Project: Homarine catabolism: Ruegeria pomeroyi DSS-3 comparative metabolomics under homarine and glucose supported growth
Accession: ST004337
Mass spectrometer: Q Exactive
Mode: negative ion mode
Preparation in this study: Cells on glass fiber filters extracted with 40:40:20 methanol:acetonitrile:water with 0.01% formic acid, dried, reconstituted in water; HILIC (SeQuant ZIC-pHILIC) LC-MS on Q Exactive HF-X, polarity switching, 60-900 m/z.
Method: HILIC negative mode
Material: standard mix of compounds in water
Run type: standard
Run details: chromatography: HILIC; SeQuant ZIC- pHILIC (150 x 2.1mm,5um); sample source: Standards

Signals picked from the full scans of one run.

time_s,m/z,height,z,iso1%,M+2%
19,201.0773,3.7e4,-,-,-
20,130.0400,4.0e5,-,-,-
20,66.0085,3.7e5,-,-,-
20,131.0354,3.3e5,-,-,-
20,159.0668,3.0e5,-,-,-
20,171.0669,2.9e5,-,-,-
20,147.0667,2.6e5,-,-,-
20,186.0779,1.9e5,-,-,-
20,138.0663,1.8e5,-,-,-
20,108.0192,1.6e5,-,-,-
20,135.0666,1.5e5,-,-,-
20,198.0779,1.5e5,-,-,-
20,149.0459,1.5e5,-,-,-
20,172.0621,1.4e5,-,-,-
20,134.0714,1.3e5,-,-,-
20,116.0243,1.1e5,-,-,-
20,161.0825,1.0e5,-,-,-
20,202.0729,9.1e4,-,-,-
20,146.0351,9.1e4,-,-,-
20,225.0891,9.1e4,-,-,-
20,89.0133,8.9e4,-,-,-
20,160.0620,8.6e4,-,-,-
20,174.0777,8.4e4,-,-,-
20,107.0369,8.4e4,-,-,-
20,210.0782,7.8e4,-,-,-
20,104.0242,7.5e4,-,-,-
20,190.0728,7.4e4,-,-,-
20,110.0429,7.3e4,-,-,-
20,133.0397,7.3e4,-,-,-
20,76.9868,7.1e4,-,-,-
20,79.0291,6.9e4,-,-,-
20,161.0460,6.7e4,-,-,-
20,191.0933,6.7e4,-,-,-
20,184.0621,6.3e4,-,-,-
20,164.0822,6.2e4,-,-,-
20,149.0824,5.9e4,-,-,-
20,156.0559,5.8e4,-,-,-
20,148.0619,5.7e4,-,-,-
20,94.0391,5.0e4,-,-,-
20,134.0587,4.7e4,-,-,-
20,216.0885,4.7e4,-,-,-
20,135.9700,4.2e4,-,-,-
20,174.0667,3.9e4,-,-,-
22,110.0236,3.9e4,-,-,-
23,139.9745,3.7e4,-,-,-
26,61.0166,2.5e5,-,-,-
27,158.0464,5.4e4,-,-,-
27,138.0298,5.1e4,-,-,-
28,95.0239,1.7e5,-,-,-
28,138.0663,1.4e5,-,-,-
28,84.0443,4.3e4,-,-,-
28,109.0507,3.9e4,-,-,-
28,294.1798,3.1e4,-,-,-
30,236.8701,7.5e4,-,-,-
31,80.9156,3.3e4,-,-,-
32,110.0429,3.6e4,-,-,-
33,234.8719,1.1e5,-,-,-
33,239.8711,7.3e4,-,-,-
33,337.3306,3.5e4,-,-,-
34,61.0359,1.1e5,-,-,-
34,238.8699,1.0e5,-,-,-
35,87.0439,1.8e5,-,-,-
35,101.0345,4.1e4,-,-,-
36,250.1448,5.1e4,-,-,-
37,240.8706,1.3e5,-,-,-
39,61.0172,2.8e5,-,-,-
41,61.0258,4.6e4,-,-,-
41,258.9211,4.4e4,-,-,-
41,285.2707,3.9e4,-,-,-
41,339.2001,3.8e4,-,-,-
42,170.9960,4.4e4,-,-,-
42,61.0270,4.3e4,-,-,-
42,123.9197,3.6e4,-,-,-
42,121.0032,3.5e4,-,-,-
43,123.9010,4.8e4,-,-,-
43,82.9597,3.7e4,-,-,-
43,118.0036,3.6e4,-,-,-
44,61.0164,2.6e5,-,-,-
44,109.0508,3.7e4,-,-,-
44,265.1573,3.2e4,-,-,-
45,173.0459,5.7e4,-,-,-
45,95.9749,5.1e4,-,-,-
45,227.0029,3.9e4,-,-,-
45,211.9120,3.5e4,-,-,-
46,133.0509,2.8e5,-,-,-
46,146.0350,7.4e4,-,-,-
46,225.0890,6.4e4,-,-,-
46,138.0299,5.9e4,-,-,-
46,160.0507,5.8e4,-,-,-
46,216.0886,5.1e4,-,-,-
46,122.0713,4.6e4,-,-,-
46,108.0385,4.5e4,-,-,-
46,129.0295,4.5e4,-,-,-
46,171.1018,4.1e4,-,-,-
46,169.0511,3.6e4,-,-,-
46,135.9700,3.3e4,-,-,-
47,116.0243,7.7e4,-,-,-
47,135.0554,5.9e4,-,-,-
47,183.0669,5.5e4,-,-,-
47,146.0238,3.6e4,-,-,-
48,108.0192,1.3e5,-,-,-
48,160.0619,7.0e4,-,-,-
48,152.0456,5.5e4,-,-,-
48,139.0503,4.4e4,-,-,-
48,206.1625,3.9e4,-,-,-
49,115.0753,1.5e5,-,-,-
50,215.0094,4.2e4,-,-,-
51,100.9449,1.8e5,-,-,-
51,72.9919,3.8e4,-,-,-
52,88.9868,4.0e4,-,-,-
53,214.0812,1.5e5,-,-,-
53,71.0126,6.4e4,-,-,-
53,115.0057,3.9e4,-,-,-
53,128.0091,3.6e4,-,-,-
54,61.0007,2.2e5,-,-,-
54,214.0800,1.3e5,-,-,-
54,184.0622,4.9e4,-,-,-
54,120.0192,4.8e4,-,-,-
54,92.0323,4.5e4,-,-,-
55,150.0663,1.7e5,-,-,-
55,101.0596,1.3e5,-,-,-
55,164.0457,6.0e4,-,-,-
55,94.0286,4.8e4,-,-,-
55,61.0057,4.1e4,-,-,-
55,118.0035,3.4e4,-,-,-
55,79.0289,3.2e4,-,-,-
56,123.0665,9.4e4,-,-,-
56,80.9156,4.5e4,-,-,-
56,61.0268,3.7e4,-,-,-
58,248.0799,6.3e4,-,-,-
58,294.1793,5.2e4,-,-,-
58,191.0932,4.3e4,-,-,-
58,135.0302,4.1e4,-,-,-
58,160.0620,3.9e4,-,-,-
59,108.0555,1.3e5,-,-,-
59,93.0082,1.2e5,-,-,-
59,241.2169,3.4e4,-,-,-
60,66.0085,2.0e5,-,-,-
60,69.0082,1.5e5,-,-,-
60,104.0242,7.0e4,-,-,-
60,84.0191,6.6e4,-,-,-
60,168.0494,6.0e4,-,-,-
60,132.0193,5.2e4,-,-,-
60,148.0618,4.6e4,-,-,-
60,122.0713,4.6e4,-,-,-
60,158.0463,4.4e4,-,-,-
60,140.0455,3.7e4,-,-,-
60,108.9951,3.4e4,-,-,-
62,194.9393,5.1e4,-,-,-
62,171.1019,3.4e4,-,-,-
63,232.9244,4.3e4,-,-,-
63,146.0238,3.3e4,-,-,-
64,235.9532,6.2e4,-,-,-
64,226.9879,4.1e4,-,-,-
64,157.0113,4.1e4,-,-,-
65,110.0429,6.2e4,-,-,-
65,139.0503,4.3e4,-,-,-
65,100.0029,3.0e4,-,-,-
66,122.0348,1.5e5,-,-,-
66,138.0299,6.2e4,-,-,-
66,158.0715,4.5e4,-,-,-
67,273.8833,3.7e4,-,-,-
70,61.0168,2.2e5,-,-,-
71,192.9108,4.8e4,-,-,-
72,265.1573,3.2e4,-,-,-
73,108.9951,4.7e4,-,-,-
73,174.9541,3.5e4,-,-,-
74,165.0402,5.0e4,-,-,-
74,474.2857,3.2e4,-,-,-
75,545.1012,3.0e5,1,31,16
75,171.1018,3.1e4,-,-,-
76,239.0671,2.3e5,-,-,-
76,173.9566,5.1e4,-,-,-
76,120.0192,4.9e4,-,-,-
76,262.1450,4.9e4,-,-,-
76,148.1123,4.4e4,-,-,-
76,196.9027,4.0e4,-,-,-
76,297.1528,3.8e4,-,-,-
77,61.0165,2.5e5,-,-,-
78,251.0958,1.6e5,-,-,-
78,290.1398,1.3e5,-,-,-
78,90.0085,1.2e5,-,-,-
78,183.0670,6.9e4,-,-,-
78,161.0459,6.8e4,-,-,-
78,174.0778,6.2e4,-,-,-
78,159.0304,4.6e4,-,-,-
78,126.0298,4.1e4,-,-,-
78,206.1626,3.9e4,-,-,-
78,561.0960,3.6e4,-,-,-
78,121.0032,3.6e4,-,-,-
78,132.0192,3.3e4,-,-,-
79,265.9370,1.3e5,-,-,-
79,513.0021,6.4e4,-,-,-
79,347.1712,5.9e4,-,-,-
79,76.0109,5.6e4,-,-,-
80,150.0301,2.3e5,-,-,-
80,323.0630,1.3e5,-,-,-
80,263.9389,1.2e5,-,-,-
80,587.0415,5.6e4,-,-,-
80,184.0621,5.0e4,-,-,-
80,170.9961,4.5e4,-,-,-
80,242.8728,4.2e4,-,-,-
80,191.0932,4.1e4,-,-,-
80,169.0512,3.1e4,-,-,-
81,226.9739,4.1e4,-,-,-
82,104.0242,5.6e4,-,-,-
82,157.0113,4.4e4,-,-,-
83,171.1382,1.7e5,-,-,-
83,377.2182,5.3e4,-,-,-
84,333.1557,7.8e4,-,-,-
84,289.1658,5.0e4,-,-,-
85,347.1346,5.9e4,-,-,-
85,319.1398,5.8e4,-,-,-
85,95.9749,5.7e4,-,-,-
86,61.0166,3.1e5,-,-,-
86,175.0969,1.7e5,-,-,-
86,232.9243,3.9e4,-,-,-
86,142.0401,3.8e4,-,-,-
86,228.0693,3.2e4,-,-,-
87,229.1442,1.0e5,-,-,-
88,317.1242,2.9e5,1,20,-
88,61.0266,4.9e4,-,-,-
88,79.0289,4.0e4,-,-,-
90,144.9638,3.4e5,-,-,-
90,210.0590,2.4e5,-,-,-
90,61.0168,2.2e5,-,-,-
90,258.1347,2.2e5,-,-,-
90,61.0359,9.3e4,-,-,-
90,82.9597,6.6e4,-,-,-
90,157.0149,3.6e5,-,-,-
90,117.0181,9.3e4,-,-,-
90,226.9686,5.9e4,-,-,-
90,61.0086,5.2e4,-,-,-
90,61.0368,5.2e4,-,-,-
91,121.0508,4.1e5,-,-,-
91,133.0509,3.9e5,-,-,-
91,136.0506,3.7e5,-,-,-
91,171.0668,3.6e5,-,-,-
91,163.0616,3.5e5,-,-,-
91,303.1085,3.4e5,-,-,-
91,131.0353,3.3e5,-,-,-
91,159.0667,3.2e5,-,-,-
91,148.0507,3.1e5,-,-,-
91,186.0778,2.4e5,-,-,-
91,66.0085,1.8e5,-,-,-
91,134.0714,1.5e5,-,-,-
91,160.0508,1.1e5,-,-,-
91,165.0773,1.1e5,-,-,-
91,137.0347,1.1e5,-,-,-
91,200.0937,1.0e5,-,-,-
91,89.0133,9.8e4,-,-,-
91,190.0728,9.3e4,-,-,-
91,76.9868,9.1e4,-,-,-
91,315.1086,8.8e4,-,-,-
91,84.0191,8.2e4,-,-,-
91,185.0823,8.0e4,-,-,-
91,156.0559,7.6e4,-,-,-
91,108.0385,7.4e4,-,-,-
91,123.0189,7.4e4,-,-,-
91,119.0239,7.4e4,-,-,-
91,133.0398,7.3e4,-,-,-
91,139.0503,6.7e4,-,-,-
91,213.0878,6.5e4,-,-,-
91,85.0395,4.8e4,-,-,-
92,303.0341,1.7e5,-,-,-
92,585.0932,6.2e4,-,-,-
92,239.0598,5.2e4,-,-,-
93,563.1118,4.2e5,1,30,-
93,217.1076,3.7e5,-,-,-
93,455.0177,3.3e5,1,22,13
93,380.9775,3.1e5,1,22,-
93,245.1029,9.1e4,-,-,-
93,344.0479,8.3e4,-,-,-
93,150.0266,5.5e4,-,-,-
93,123.9211,5.0e4,-,-,-
93,285.0441,4.8e4,-,-,-
94,157.0510,2.2e5,-,-,-
94,131.0703,2.1e5,-,-,-
94,177.0914,1.8e5,-,-,-
94,273.0982,1.5e5,-,-,-
94,61.0012,1.2e5,-,-,-
94,197.1178,1.0e5,-,-,-
94,215.1284,7.9e4,-,-,-
94,76.0109,7.4e4,-,-,-
94,492.1402,5.6e4,-,-,-
95,61.0166,3.1e5,-,-,-
95,223.0972,8.2e4,-,-,-
95,238.8699,5.9e4,-,-,-
95,368.0808,5.4e4,-,-,-
96,283.6374,5.1e4,-,-,-
96,115.0057,4.9e4,-,-,-
97,95.9789,4.3e5,-,-,-
97,147.0654,4.0e5,-,-,-
97,129.0910,3.4e5,-,-,-
97,240.0431,1.8e5,-,-,-
97,154.0864,1.3e5,-,-,-
97,121.0284,1.2e5,-,-,-
97,157.0862,1.1e5,-,-,-
97,71.0126,5.8e4,-,-,-
97,238.1276,5.7e4,-,-,-
98,244.1188,2.2e5,-,-,-
98,214.0810,1.7e5,-,-,-
98,309.0880,5.7e4,-,-,-
99,201.1127,3.9e5,-,-,-
99,165.0401,3.7e5,-,-,-
99,85.9984,5.7e4,-,-,-
99,141.0547,4.5e4,-,-,-
99,229.1080,4.2e4,-,-,-
100,237.8710,5.8e4,-,-,-
100,128.0091,3.7e4,-,-,-
101,213.1127,2.4e5,-,-,-
101,171.1018,9.8e4,-,-,-
102,281.2486,6.7e4,-,-,-
103,117.0546,5.2e4,-,-,-
103,135.9700,4.2e4,-,-,-
103,203.0921,1.6e5,-,-,-
103,159.0478,6.0e4,-,-,-
103,108.9951,4.9e4,-,-,-
103,211.9114,4.8e4,-,-,-
103,313.9313,4.7e4,-,-,-
103,146.0238,4.7e4,-,-,-
104,61.0167,3.9e5,-,-,-
104,103.0389,1.7e5,-,-,-
104,99.9246,7.4e4,-,-,-
104,321.1456,6.6e4,-,-,-
105,159.0661,3.6e5,-,-,-
106,78.9177,1.8e5,-,-,-
106,275.1139,1.7e5,-,-,-
106,259.1533,1.6e5,-,-,-
107,110.0348,3.8e5,-,-,-
107,136.0506,3.7e5,-,-,-
107,66.0085,3.5e5,-,-,-
107,65.9973,3.0e5,-,-,-
107,147.0837,2.4e5,-,-,-
107,108.0192,2.4e5,-,-,-
107,95.0239,2.4e5,-,-,-
107,111.0552,2.3e5,-,-,-
107,108.0555,2.2e5,-,-,-
107,177.0774,1.7e5,-,-,-
107,67.0289,1.7e5,-,-,-
107,69.0082,1.5e5,-,-,-
107,121.0396,1.4e5,-,-,-
107,160.0620,1.1e5,-,-,-
107,84.0191,1.1e5,-,-,-
107,164.0458,8.1e4,-,-,-
107,98.0348,7.0e4,-,-,-
108,96.0555,1.7e5,-,-,-
108,162.0777,1.5e5,-,-,-
108,114.0185,1.4e5,-,-,-
108,191.0377,1.1e5,-,-,-
108,125.0345,1.1e5,-,-,-
108,68.9945,1.1e5,-,-,-
108,61.0359,9.7e4,-,-,-
108,123.0665,9.1e4,-,-,-
108,226.9557,7.4e4,-,-,-
108,152.0457,7.4e4,-,-,-
108,112.0392,5.4e4,-,-,-
108,212.2357,4.9e4,-,-,-
109,128.0091,7.1e4,-,-,-
110,221.1543,8.9e4,-,-,-
110,221.1855,8.7e4,-,-,-
110,123.9011,4.8e4,-,-,-
110,228.0697,4.8e4,-,-,-
111,157.0510,4.2e5,-,-,-
111,163.0617,4.0e5,-,-,-
111,134.0350,3.8e5,-,-,-
111,148.0507,3.6e5,-,-,-
111,123.0552,3.6e5,-,-,-
111,150.0664,3.3e5,-,-,-
111,186.0778,3.2e5,-,-,-
111,90.0085,2.9e5,-,-,-
111,61.0006,2.9e5,-,-,-
111,93.0082,2.8e5,-,-,-
111,175.0618,2.7e5,-,-,-
111,146.0714,2.6e5,-,-,-
111,173.0824,2.5e5,-,-,-
111,172.0621,2.5e5,-,-,-
111,198.0779,2.2e5,-,-,-
111,149.0459,2.0e5,-,-,-
111,144.0557,2.0e5,-,-,-
111,214.0802,1.8e5,-,-,-
111,119.0604,1.8e5,-,-,-
111,162.0665,1.8e5,-,-,-
111,189.0774,1.7e5,-,-,-
111,116.0243,1.6e5,-,-,-
111,202.0729,1.5e5,-,-,-
111,89.0133,1.4e5,-,-,-
111,185.0824,1.4e5,-,-,-
111,133.0397,1.4e5,-,-,-
111,146.0350,1.3e5,-,-,-
111,161.0459,1.2e5,-,-,-
111,187.0616,1.0e5,-,-,-
111,135.0554,9.6e4,-,-,-
111,164.0822,9.3e4,-,-,-
111,135.0303,9.3e4,-,-,-
111,188.0928,9.0e4,-,-,-
111,119.0240,9.0e4,-,-,-
111,63.9994,8.1e4,-,-,-
111,110.0429,7.4e4,-,-,-
111,176.0821,6.9e4,-,-,-
